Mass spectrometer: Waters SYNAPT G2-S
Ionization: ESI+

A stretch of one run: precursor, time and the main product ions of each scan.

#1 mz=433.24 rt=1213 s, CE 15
388.18 999
433.23 321
433.25 289
433.26 284
137.08 246
392.75 229
137.07 185
222.15 165
160.05 162
384.95 147
372.17 138
389.18 130
334.11 122
433.30 113

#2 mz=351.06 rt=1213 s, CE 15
351.06 999
89.90 858
243.79 572
318.93 535
168.10 469
334.97 456
60.61 377
164.59 365
81.14 359
330.74 335
248.99 316
106.00 286
155.61 286
305.31 274

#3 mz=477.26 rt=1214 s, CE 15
432.20 999
477.26 830
281.05 497
118.57 393
477.27 345
294.17 249
95.05 223
207.03 208
191.11 184
438.32 182
136.05 150
433.21 150
382.64 136
247.35 130

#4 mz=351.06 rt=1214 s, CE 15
351.05 999
325.00 451
221.63 389
94.61 371
336.32 327
338.37 310
335.29 274
67.05 256
164.11 239
351.19 239
62.78 230
150.09 212
186.11 203
228.97 203

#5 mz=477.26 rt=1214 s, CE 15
477.26 999
432.21 614
281.05 174
86.10 150
222.08 145
352.38 143
191.11 138
386.20 136
134.10 113
208.13 113
451.65 111
294.17 104
313.18 102
271.09 99

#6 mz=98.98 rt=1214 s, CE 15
66.44 999
85.83 735
56.54 697
58.83 622
71.22 622
56.43 584
75.92 584
98.96 584
68.90 565
75.63 539
51.68 528
96.82 528
69.99 509
73.28 509

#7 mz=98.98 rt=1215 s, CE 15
93.78 999
52.92 964

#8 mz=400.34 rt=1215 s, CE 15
400.34 999
85.03 163
341.27 96
144.10 40
144.10 38
129.08 26
374.18 21
208.50 16
298.05 13
354.23 13
263.67 13
67.06 12
57.03 10
278.59 10

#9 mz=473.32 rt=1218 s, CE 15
473.32 999
294.17 708
432.21 708
84.08 603
351.90 505
237.10 474
307.90 437
366.57 425
164.68 407
206.12 382
301.90 382
422.26 363
450.80 354
405.66 351

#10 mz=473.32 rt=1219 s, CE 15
473.32 999
432.21 417
180.10 393
453.66 353
135.73 348
317.88 303
361.51 289
86.10 284
465.88 254
438.30 234
399.74 229
425.38 224
445.64 224
377.71 219

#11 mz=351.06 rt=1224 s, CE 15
336.33 999
351.06 453
219.17 365
224.49 305
329.45 305
79.99 287
144.39 287
178.12 287
291.08 287
157.55 281
192.12 269
205.64 269
256.41 263
201.09 257

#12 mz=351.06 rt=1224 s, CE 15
351.05 999
306.14 649
99.09 367
108.50 367
296.37 333
329.67 307
351.34 307
129.52 299
308.14 290
213.16 265
232.38 265
176.67 256
282.33 256
165.10 230

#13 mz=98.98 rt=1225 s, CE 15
82.73 999
52.72 901
90.03 737
52.39 702
56.83 655
52.42 622
68.07 622
53.37 573
57.87 503
76.98 437
90.29 426
62.58 418
81.53 390
65.26 369

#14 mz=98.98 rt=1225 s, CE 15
50.57 999
68.23 790
62.07 496
66.06 466

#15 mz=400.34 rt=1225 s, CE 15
400.34 999
85.03 166
341.27 63
144.10 31
86.03 20
212.39 16
95.09 15
84.08 13
180.60 12
324.23 12
244.56 10
342.28 9
262.14 9
316.12 9

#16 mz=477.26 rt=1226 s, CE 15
477.26 999
294.17 701
207.03 510
276.16 284
339.22 240
389.65 236
432.21 236
414.20 233
186.11 230
294.16 224
188.63 213
281.06 213
438.30 213
458.56 209

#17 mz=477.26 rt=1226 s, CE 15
477.26 999
432.21 867
477.27 316
294.17 225
164.12 217
414.20 214
281.05 206
207.03 201
276.16 188
319.20 165
433.22 162
207.46 149
302.98 144
450.99 144

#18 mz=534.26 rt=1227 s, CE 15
69.03 999
150.86 733
58.10 702
499.92 671
137.45 660
334.96 630
227.67 578
383.90 568
51.17 557
320.76 557
388.74 547
469.14 537
314.78 526
501.39 526

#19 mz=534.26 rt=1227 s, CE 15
155.07 999
506.35 812
69.03 731
340.69 412
342.94 387
284.83 381
275.39 375
504.77 375
516.32 375
142.03 319
211.40 287
447.40 269
527.31 269
271.95 256

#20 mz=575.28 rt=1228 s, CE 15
361.09 999
57.81 928
330.18 844
380.24 738
230.90 714
113.62 654
349.97 654
272.97 642
67.88 630
117.71 630
542.04 630
176.78 606
275.14 606
200.80 595

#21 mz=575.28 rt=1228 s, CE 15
209.22 999
55.56 937
425.91 734
515.39 671
385.05 624
486.70 624
295.36 593
264.09 578
436.48 562
106.07 546
541.80 531
106.25 515
169.80 515
565.67 515

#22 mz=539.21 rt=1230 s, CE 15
539.21 999
367.13 162
195.06 131
397.94 117
281.10 116
92.08 109
299.11 92
538.96 90
193.82 85
64.88 77
368.14 76
380.59 74
114.06 72
82.77 67

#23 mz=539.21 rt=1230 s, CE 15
539.21 999
281.10 515
195.06 319
453.17 208
367.14 157
99.05 141
282.11 132
494.35 130
368.15 88
502.04 85
265.96 81
515.06 81
367.14 79
411.74 77

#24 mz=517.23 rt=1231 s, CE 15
80.65 999
262.72 904
61.48 892
458.66 868
244.64 714
353.72 714
109.49 701
133.08 701
432.77 690
151.60 666
339.26 594
396.02 594
68.61 582
97.80 559

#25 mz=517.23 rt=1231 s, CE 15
458.90 999
494.82 775
487.81 740
343.64 706
153.52 689
206.08 672
178.09 620
460.03 603
492.09 603
434.90 586
430.22 517
178.20 500
503.94 500
70.93 482

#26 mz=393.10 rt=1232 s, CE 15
351.05 999
201.12 824
352.06 648
372.73 515
61.49 443
82.35 416
203.11 374
131.61 367
149.58 367
223.57 367
327.97 360
60.73 352
131.38 352
206.78 352

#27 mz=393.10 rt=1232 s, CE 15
351.06 999
352.06 506
373.74 411
301.18 335
224.14 303
130.98 297
310.33 285
112.08 278
69.43 253
112.61 247
322.10 240
207.64 234
353.06 216
201.73 215

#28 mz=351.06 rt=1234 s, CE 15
351.06 999
341.50 916
333.18 721
166.45 657
160.07 490
228.30 472
321.71 472
282.74 453
187.16 435
273.66 435
279.88 435
337.32 426
81.18 398
87.95 398

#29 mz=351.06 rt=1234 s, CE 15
351.06 999
168.10 525
308.13 474
336.32 417
150.41 295
334.31 256
283.43 250
181.03 224
351.35 205
86.21 186
149.06 186
178.09 186
169.11 179
307.14 179

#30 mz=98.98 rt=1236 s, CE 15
91.59 999
86.43 722

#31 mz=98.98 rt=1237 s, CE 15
62.73 999

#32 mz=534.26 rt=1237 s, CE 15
69.03 999
155.07 476
131.17 405
281.96 358
56.12 320
287.96 320
327.93 306
165.62 292
114.00 278
512.80 252
163.54 240
520.08 236
87.05 231
334.50 231

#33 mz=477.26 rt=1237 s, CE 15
477.26 999
432.21 475
281.05 353
163.11 276
414.19 179
361.79 171
80.06 164
131.09 158
309.03 140
60.98 125
112.08 125
294.17 122
358.20 119
207.03 112

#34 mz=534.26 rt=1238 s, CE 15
69.03 999
431.19 577
155.08 430
155.07 425
415.19 355
506.35 333
345.16 326
208.13 311
393.38 289
495.84 281
249.26 259
389.23 259
534.21 259
259.12 252

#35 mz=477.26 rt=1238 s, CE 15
477.26 999
432.20 542
433.21 291
432.21 254
312.19 238
294.17 225
163.11 215
149.02 200
225.04 187
460.40 179
296.19 174
443.95 168
207.03 160
281.05 154

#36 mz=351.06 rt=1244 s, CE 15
351.06 999
132.58 544
306.14 485
137.82 470
318.90 455
72.12 440
186.11 432
83.53 418
162.03 418
68.70 410
279.43 380
336.32 380
95.93 350
133.84 343

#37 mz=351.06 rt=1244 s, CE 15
351.06 999
351.34 322
206.74 236
351.19 216
281.35 173
103.12 172
208.04 161
242.06 161
265.02 138
321.39 138
291.17 118
240.26 114
306.14 114
109.51 110

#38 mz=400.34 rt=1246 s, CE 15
400.34 999
52.47 493
154.40 459
276.18 356
85.03 290
206.12 244
300.16 244
161.02 236
95.03 214
78.30 205
55.89 197
94.70 197
119.22 197
202.12 184

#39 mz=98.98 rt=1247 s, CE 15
73.70 999
64.42 674
67.55 505
93.72 505
68.88 469
51.62 445
60.81 432
67.60 409
66.91 397
87.10 397
84.35 385
56.58 373
60.21 337
50.57 325

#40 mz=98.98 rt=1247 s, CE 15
52.86 999
96.57 807
74.10 730
54.11 653
89.34 577

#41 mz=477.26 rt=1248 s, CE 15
477.26 999
207.04 647
432.21 436
294.17 283
432.20 269
434.21 257
126.31 254
276.16 213
386.20 213
249.40 190
191.10 175
89.18 166
158.38 158
117.44 152

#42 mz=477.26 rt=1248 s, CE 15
477.26 999
432.21 579
433.20 167
281.05 165
294.17 165
350.84 139
207.03 113
414.19 102
267.00 95
207.03 87
94.07 85
274.58 83
294.18 81
278.89 79

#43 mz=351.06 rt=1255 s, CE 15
351.06 999
283.89 293
176.50 272
281.05 252
162.06 235
124.65 201
88.58 191
71.20 174
119.09 170
275.38 160
147.01 157
344.52 157
58.07 153
183.33 153

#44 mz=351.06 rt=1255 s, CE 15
168.10 999
351.05 737
56.03 714
336.32 621
306.14 460
248.99 426
295.38 426
126.08 403
317.95 380
230.72 357
120.97 334
162.17 334
285.38 311
83.06 295

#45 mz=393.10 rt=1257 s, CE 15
351.06 999
131.08 947
353.06 878
352.06 849
253.25 560
58.03 439
352.25 439
194.10 424
380.74 401
53.56 401
362.41 401
73.01 394
248.75 371
62.74 363

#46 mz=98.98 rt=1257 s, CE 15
89.24 999
67.27 766
57.10 666
65.68 633
97.16 500

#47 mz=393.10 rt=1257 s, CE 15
351.06 999
265.59 342
326.74 321
352.05 283
210.11 274
216.13 264
353.06 243
352.07 230
243.65 217
135.99 212
215.15 212
325.02 212
181.10 191
224.82 171

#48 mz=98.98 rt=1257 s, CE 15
73.86 999

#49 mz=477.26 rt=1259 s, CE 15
477.26 999
432.20 375
294.17 296
432.21 252
207.03 246
83.95 188
437.94 167
216.60 140
399.86 140
387.20 132
433.20 132
295.17 128
281.05 122
77.28 116

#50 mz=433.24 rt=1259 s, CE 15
433.23 999
433.26 792
222.15 565
377.91 470
388.18 465
388.20 375
309.68 307
351.61 290
112.08 256
379.25 238
275.09 231
433.25 214
390.19 201
249.16 197

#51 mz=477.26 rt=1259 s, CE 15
477.26 999
432.21 432
294.17 168
281.06 141
433.20 136
223.06 103
281.05 101
163.11 98
248.17 88
277.17 81
207.03 79
263.85 78
434.21 78
147.07 72

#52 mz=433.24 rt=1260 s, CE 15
433.25 999
433.24 911
388.18 744
387.20 274
180.62 217
165.09 215
330.67 184
60.66 176
361.17 176
426.26 172
164.07 155
54.42 147
293.18 131
312.14 131

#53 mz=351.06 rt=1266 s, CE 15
351.05 999
216.71 775
168.10 583
351.06 486
79.59 450
173.89 413
120.61 406
306.14 406
95.15 377
136.99 369
176.52 369
77.95 354
80.05 347
198.08 347

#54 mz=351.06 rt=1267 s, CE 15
351.06 999
112.08 349
295.76 344
265.02 262
351.34 223
264.22 213
310.97 170
337.32 160
249.00 150
186.11 145
139.13 141
282.06 141
277.29 136
343.50 136

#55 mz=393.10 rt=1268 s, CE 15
351.06 999
351.05 561
192.40 512
104.67 424
331.01 406
102.55 389
178.75 389
138.59 383
177.71 383
121.56 377
352.05 336
202.97 324
51.01 318
107.20 318

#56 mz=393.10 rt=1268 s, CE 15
351.06 999
281.18 361
253.13 280
299.15 280
129.93 232
341.70 210
106.07 189
214.31 189
154.12 183
256.97 183
322.99 173
250.99 167
363.73 167
162.11 162

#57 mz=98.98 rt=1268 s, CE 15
79.68 999
72.93 754
76.90 735
75.83 734
67.22 716
89.90 679
58.41 659
65.55 659
56.09 641
73.87 637
83.36 622
93.84 603
51.74 565
50.43 547

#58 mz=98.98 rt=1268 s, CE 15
68.20 999
63.98 822
90.19 802
71.95 685

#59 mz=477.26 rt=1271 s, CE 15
432.20 999
477.26 831
276.16 788
414.20 456
211.86 389
355.07 365
386.20 365
433.21 346
266.17 336
102.03 303
121.07 298
294.17 293
207.03 283
432.21 260

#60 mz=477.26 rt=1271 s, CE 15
477.26 999
432.21 496
356.07 161
266.18 160
281.05 137
193.88 101
477.05 96
95.12 86
105.07 78
131.09 78
422.29 75
91.06 73
223.06 70
296.22 70
